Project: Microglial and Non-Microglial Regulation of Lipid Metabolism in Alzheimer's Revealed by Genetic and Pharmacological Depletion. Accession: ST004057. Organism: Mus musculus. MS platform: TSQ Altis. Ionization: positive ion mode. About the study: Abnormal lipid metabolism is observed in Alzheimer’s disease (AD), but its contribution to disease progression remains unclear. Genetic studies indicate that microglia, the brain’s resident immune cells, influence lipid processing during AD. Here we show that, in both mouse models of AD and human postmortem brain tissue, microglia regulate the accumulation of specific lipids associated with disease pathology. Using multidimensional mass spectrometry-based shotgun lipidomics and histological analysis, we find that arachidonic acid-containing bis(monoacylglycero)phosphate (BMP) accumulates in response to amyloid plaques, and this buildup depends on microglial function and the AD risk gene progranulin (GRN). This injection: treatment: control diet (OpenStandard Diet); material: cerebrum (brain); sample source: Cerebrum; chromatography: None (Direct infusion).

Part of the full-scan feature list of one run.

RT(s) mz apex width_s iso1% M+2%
21 493.3 6.8e4 4 - -
21 272.1 6.1e4 5 - -
21 222.0 5.7e4 4 - -
21 428.5 5.2e4 5 - -
21 162.0 4.8e4 4 - -
21 180.1 4.3e4 8 - -
21 571.4 3.8e4 4 - -
21 576.0 3.1e4 8 - -
21 587.3 3.0e4 7 - -
21 586.7 2.9e4 5 - -
21 487.3 2.7e4 4 - -
21 554.4 1.8e4 6 - -
21 160.1 1.6e4 10 - -
21 596.4 1.3e4 10 - -
21 532.8 9.2e3 7 - -
21 421.7 9.1e3 16 - -
22 187.0 2.7e5 4 - -
22 436.3 2.0e5 5 - -
22 209.0 1.9e5 4 - -
22 397.2 1.5e5 3 - -
22 437.2 1.5e5 4 34 -
22 577.3 1.2e5 5 57 20
22 424.3 8.6e4 5 - -
22 347.2 8.0e4 5 - -
22 532.2 7.9e4 7 19 -
22 372.1 7.2e4 6 - -
22 210.0 5.0e4 4 - -
22 232.0 4.7e4 4 - -
22 557.3 3.9e4 4 - -
22 489.2 3.6e4 3 - -
22 586.3 2.1e4 14 - -
22 580.8 1.6e4 3 - -
23 381.2 5.4e5 4 10 -
23 283.1 4.9e5 4 - -
23 395.2 2.9e5 5 34 -
23 432.2 2.8e5 4 21 11
23 179.0 1.6e5 5 - -
23 515.2 1.4e5 5 - -
23 399.3 1.2e5 4 - -
23 591.1 7.4e4 5 - -
23 398.2 7.1e4 4 - -
23 178.0 6.2e4 5 - -
23 538.2 6.1e4 9 43 -
23 490.1 4.5e4 6 - -
23 324.1 3.8e4 4 - -
23 535.3 3.4e4 4 - -
23 572.3 3.0e4 3 - -
23 492.5 2.0e4 5 - -
23 541.1 1.5e4 5 - -
23 276.4 7.3e3 3 - -
23 507.3 6.3e5 4 - -
23 510.3 5.2e5 4 50 23
23 400.1 3.1e5 4 - -
23 249.1 2.5e5 4 - -
23 505.2 2.3e5 4 - -
23 499.3 2.3e5 3 - -
23 498.3 2.2e5 6 - -
23 509.2 2.2e5 6 - -
23 500.2 1.8e5 4 - -
23 341.1 1.7e5 5 34 -
23 513.2 1.6e5 4 50 -
23 307.1 1.5e5 4 - -
23 184.0 1.5e5 4 - -
23 306.1 1.3e5 4 - -
23 516.2 1.1e5 5 - -
23 340.0 1.0e5 5 - -
23 517.3 9.1e4 4 - -
23 518.3 6.8e4 4 33 -
23 521.2 5.4e4 4 - -
23 463.2 4.4e4 6 - -
23 484.1 4.1e4 5 - -
23 152.0 3.4e4 4 - -
23 390.2 3.3e4 5 - -
23 462.5 3.1e4 4 - -
23 176.0 2.8e4 5 - -
23 473.4 1.6e4 5 - -
24 261.1 1.4e6 4 - -
24 501.3 4.2e5 4 - -
24 502.3 4.2e5 4 - -
24 503.2 3.5e5 4 - -
24 291.1 2.3e5 5 - -
24 504.2 2.0e5 5 - -
24 408.1 1.4e5 6 - -
24 592.3 1.1e5 4 48 -
24 563.3 1.1e5 4 43 -
24 230.1 1.1e5 4 - -
24 410.1 8.8e4 4 - -
24 415.2 8.3e4 4 - -
24 574.5 8.1e4 4 - -
24 386.7 7.1e4 3 - -
24 290.2 6.4e4 4 - -
24 166.0 6.2e4 4 - -
24 198.1 5.6e4 4 - -
24 411.0 5.4e4 6 - -
24 575.4 5.4e4 6 59 -
24 537.4 3.6e4 4 - -
24 461.5 3.4e4 6 - -
24 372.8 1.9e4 9 - -
24 567.0 1.5e4 9 - -
24 204.2 8.7e3 7 - -
